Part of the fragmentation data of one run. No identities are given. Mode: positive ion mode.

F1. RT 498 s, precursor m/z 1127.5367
{"masses": [533.2515,535.1793,535.2665,536.0267,536.2709,537.2727,538.2766,593.2765,594.2743,595.2875,908.0181], "heights": [5,5,100,4,58,6,5,55,27,5,4]}

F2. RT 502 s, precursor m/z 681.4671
{"masses": [109.1035,122.0928,165.0871,303.2627,313.1840,329.2016,351.2834,352.1719,352.2892,681.4631], "heights": [10,7,7,7,7,5,100,6,26,10]}

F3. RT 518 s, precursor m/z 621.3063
{"masses": [447.2176,462.2420,489.2665,506.2288,507.2795,535.2690,536.2736,537.2739,621.3059], "heights": [4,3,4,5,4,100,36,7,70]}

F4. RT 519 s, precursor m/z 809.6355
{"masses": [363.2589,374.2666,375.2631,391.2072,416.2475,416.3128,417.2420,417.3178,418.3214], "heights": [3,13,5,3,6,100,3,29,5]}

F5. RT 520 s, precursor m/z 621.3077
{"masses": [489.2637,506.2291,517.2585,535.2703,536.2728,537.2764,621.3073], "heights": [3,5,3,100,34,6,95]}

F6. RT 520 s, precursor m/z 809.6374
{"masses": [120.0552,374.2671,375.2726,416.3133,416.4332,417.2433,417.3157,418.3161], "heights": [6,20,8,100,6,3,38,8]}

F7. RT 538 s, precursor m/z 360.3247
{"masses": [103.0535,105.0708,106.0745,122.0974,257.2711,360.3220], "heights": [6,34,11,7,6,100]}

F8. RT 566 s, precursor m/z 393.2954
{"masses": [149.0223,150.0258,167.0336,168.0363,393.2904], "heights": [100,12,23,4,9]}

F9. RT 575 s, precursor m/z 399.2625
{"masses": [105.0994,109.1057,121.0631,159.0846,163.1440,164.1048,171.1202,218.1961,221.2233,241.1546,363.2859,381.3146,383.3204,397.3701,399.2623], "heights": [6,7,6,5,5,5,7,7,5,6,6,11,6,7,100]}

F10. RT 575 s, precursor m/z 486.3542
{"masses": [262.1122,297.2045,374.2307,375.2356,486.3542], "heights": [7,4,10,6,100]}

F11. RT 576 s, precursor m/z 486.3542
{"masses": [241.1191,262.1036,374.2299,393.1668,486.3553], "heights": [5,7,16,5,100]}

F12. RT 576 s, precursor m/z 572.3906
{"masses": [97.1016,109.0986,135.0779,151.1489,175.1118,202.1231,203.1111,220.1304,230.1199,247.1034,248.1278,249.1278,266.1334,267.1414,288.1194,317.1668,348.1382,359.2236,400.2430,401.2470,460.2679,512.3630,513.3607,557.5934,563.4426,570.3985,572.3922], "heights": [9,4,6,10,4,16,4,7,6,9,26,9,17,4,19,4,11,6,9,10,9,11,5,4,7,5,100]}

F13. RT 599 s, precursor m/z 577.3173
{"masses": [435.2527,447.2174,461.2322,506.2307,507.2754,508.2780,535.2706,536.2736,537.2756,577.3177], "heights": [5,5,3,3,12,4,67,22,4,100]}

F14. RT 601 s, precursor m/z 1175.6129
{"masses": [557.2521,577.3186,578.3183,579.3348,599.1672,599.2236,599.2972,600.3011,601.3040], "heights": [4,34,13,9,5,9,100,30,5]}

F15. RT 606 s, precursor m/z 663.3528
{"masses": [461.2328,462.2386,463.2462,489.2585,517.2593,533.2532,534.2590,535.2692,536.2725,537.2718,575.2987,576.3042,577.3155,578.3202,579.3233,621.3069,622.3074,663.3528], "heights": [3,2,2,3,3,4,7,68,29,5,7,4,56,31,7,8,5,100]}

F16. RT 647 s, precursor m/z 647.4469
{"masses": [139.0775,167.0676,183.0623,204.0884,213.0752,214.0845,234.1263,282.3008,358.2166,363.1749,405.1784,423.1977,425.2060,455.3323,462.2395,480.2661,534.2605,535.2781,535.3255,536.3273,537.3273,567.4532,591.3622,592.3842,619.3657,643.4870,644.4790,647.4479], "heights": [6,16,5,7,26,6,6,5,6,7,7,22,5,9,6,6,6,4,27,10,11,4,4,6,5,4,6,100]}

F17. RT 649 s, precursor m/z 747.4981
{"masses": [135.9147,177.0887,189.0923,205.0874,207.0879,215.1304,223.0943,233.0574,233.0773,233.1825,251.0899,252.0921,253.1048,269.1047,270.1082,299.0640,299.1657,308.1519,317.1759,442.2790,460.2633,463.2238,488.3383,536.3865,555.8668,575.3544,627.4785,635.3715,636.4105,684.5035,687.4758,743.5203,744.5328,745.5458,747.5026], "heights": [9,6,13,19,9,6,7,10,9,8,69,13,11,6,8,10,9,6,8,8,9,9,9,9,8,9,7,13,6,5,25,8,28,10,100]}

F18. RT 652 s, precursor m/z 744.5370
{"masses": [177.0909,187.0752,189.0877,205.0858,223.0933,233.0793,251.0900,262.1393,263.1498,269.1008,270.1081,275.1042,277.1393,308.1465,309.1521,359.0349,382.2193,403.2069,460.2616,462.2695,515.3312,523.2542,553.3736,572.3895,575.3591,627.4583,629.4749,632.4218,635.3793,684.5101,685.5200,687.4717,688.4472,720.3599,742.5217,744.5341], "heights": [9,14,16,29,9,35,73,10,9,100,13,8,8,22,9,8,7,9,13,11,9,8,25,40,29,15,8,17,10,19,14,19,8,8,23,73]}

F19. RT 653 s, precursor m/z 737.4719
{"masses": [151.0365,161.0936,175.1327,234.1493,243.1022,244.1408,246.1484,257.1094,262.1411,280.1541,290.1394,308.1452,309.1677,515.3094,550.4124,566.8463,734.4701,735.4698,735.5444,737.4728], "heights": [6,4,6,9,6,5,7,7,5,5,5,20,5,4,6,6,4,10,6,100]}

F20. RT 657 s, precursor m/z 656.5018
{"masses": [123.0433,133.0641,161.0596,162.0610,163.0736,179.0692,180.0798,189.0529,197.0800,207.0396,207.0633,207.1411,225.0746,226.0804,227.0800,236.1306,243.0842,244.0906,264.1197,282.1296,337.1941,338.2039,355.2078,356.2137,394.2607,432.2312,434.2453,467.3296,468.3384,469.3510,544.3604,546.3759,547.3783,549.3416,579.4633,580.4691], "heights": [7,13,23,8,8,32,8,32,7,6,21,7,100,11,7,6,30,8,14,15,8,7,32,11,6,14,17,40,22,10,9,27,6,8,9,10]}

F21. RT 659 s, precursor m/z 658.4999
{"masses": [133.0615,135.0792,136.0516,137.0618,151.0723,161.0592,162.0606,179.0695,189.0530,190.0535,197.0808,207.0639,225.0746,226.0797,243.0851,337.1978,355.2102,356.2123,377.1896,395.2580,434.2500,437.2165,467.3340,468.3403,489.3158,490.3207,546.3724,547.3757,549.3403,579.4557,580.4586,601.3889,601.4457,602.4437,656.4896,658.4972], "heights": [10,4,4,4,5,20,7,20,14,5,9,34,100,7,11,4,15,4,13,4,11,4,13,5,16,4,19,6,4,8,4,3,18,6,6,60]}

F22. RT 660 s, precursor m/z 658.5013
{"masses": [147.0481,161.0565,179.0694,197.0809,207.0641,225.0750,226.0803,243.0854,322.1285,337.1999,355.2122,377.1906,381.2196,416.2307,433.8407,434.2468,438.2153,461.2375,467.3373,469.3529,489.3270,527.1292,544.3651,545.3636,546.3759,547.3721,549.3362,551.3317,576.3143,585.1853,601.4392,615.1763,655.2330,656.4488,656.4871,658.5020], "heights": [9,10,15,10,17,100,13,13,10,10,19,7,6,6,6,21,8,7,10,8,13,8,8,8,51,14,11,6,11,8,12,12,15,7,10,100]}

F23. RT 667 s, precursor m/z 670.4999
{"masses": [334.1259,407.2641,428.2291,446.2506,447.2582,499.3223,558.3741,558.4781,559.3806,668.5217,670.5015], "heights": [10,6,13,38,11,8,34,5,20,5,100]}

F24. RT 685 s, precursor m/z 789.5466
{"masses": [171.0899,187.0730,189.0901,207.1040,208.1011,217.0877,219.0693,233.0853,235.0449,235.0941,237.0975,251.0876,261.0731,263.0728,279.0838,280.0907,297.0968,298.0987,318.1742,353.1708,418.2400,505.2743,617.4074,618.4075,674.4523,675.4764,677.4278,678.4262,679.4305,729.5276,729.7545,730.5231,785.9920,786.5831,787.5958,789.5446], "heights": [7,6,15,9,7,5,6,12,5,7,7,10,6,5,30,6,18,7,5,7,5,12,26,10,10,5,11,10,5,23,6,9,6,23,15,100]}

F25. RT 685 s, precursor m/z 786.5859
{"masses": [141.0656,161.0945,165.1154,189.0892,207.0990,233.0813,235.0922,236.1016,251.0883,261.0736,279.0844,280.0891,297.0964,298.0963,353.1563,355.1715,409.2203,410.2368,465.2856,494.6608,505.2798,506.2941,562.3362,595.4129,617.3974,637.4340,673.4858,674.3195,677.3738,677.4362,678.4345,729.5273,730.5385,783.1935,784.5632,786.5818], "heights": [15,17,14,17,50,35,12,16,22,17,100,13,82,22,66,14,33,20,16,14,17,19,13,22,44,18,19,15,17,28,17,30,14,14,16,85]}

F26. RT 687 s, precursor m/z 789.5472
{"masses": [137.0571,161.0958,207.0994,217.0843,233.0746,235.0988,251.0922,261.0685,262.0776,269.1062,279.0851,280.0868,297.0944,350.2109,353.1595,389.2499,562.3302,574.4437,597.4219,617.4034,618.4131,674.4583,675.4662,676.4881,677.4288,678.4227,729.5290,730.5264,731.7302,736.5001,786.4412,786.5842,787.0215,787.4721,787.5910,789.5474], "heights": [5,7,9,6,9,7,8,6,5,8,30,9,22,10,7,5,6,6,7,15,14,7,6,5,9,7,7,11,5,6,6,22,5,5,17,100]}

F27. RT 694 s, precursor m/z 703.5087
{"masses": [135.0778,162.0563,181.0491,188.1039,190.1273,191.0680,208.0647,211.0854,243.0835,245.1140,254.0736,281.2430,304.1514,310.1288,322.1649,349.1255,349.2498,367.1332,461.2401,479.2691,480.2685,591.3858,592.3873,701.5568,703.5118], "heights": [8,5,4,5,7,7,6,3,6,4,4,4,4,4,4,4,5,5,10,11,8,34,16,5,100]}

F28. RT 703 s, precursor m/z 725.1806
{"masses": [181.1971,371.3297,551.4703,552.4868,608.5596,663.5509,663.6182,664.6349,685.6100,686.6180,687.6233,703.6190,721.6949,722.3440,722.6933,723.1954,723.6697], "heights": [4,4,10,4,8,4,7,8,100,22,9,5,5,5,6,5,5]}

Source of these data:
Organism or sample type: Alcyonacea (coral)
Mass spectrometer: maXis 4G
Preparation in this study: Extracts analysed on a maXis 4G Q-TOF mass spectrometer.
Study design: Extracts of coral samples and some cyanobacterial collections were profiled by LC-MS/MS for a GNPS molecular networking survey.
Method: maXis 4G, LC-MS/MS
Material: coral extract
Project: SIO coral
Tags: coral
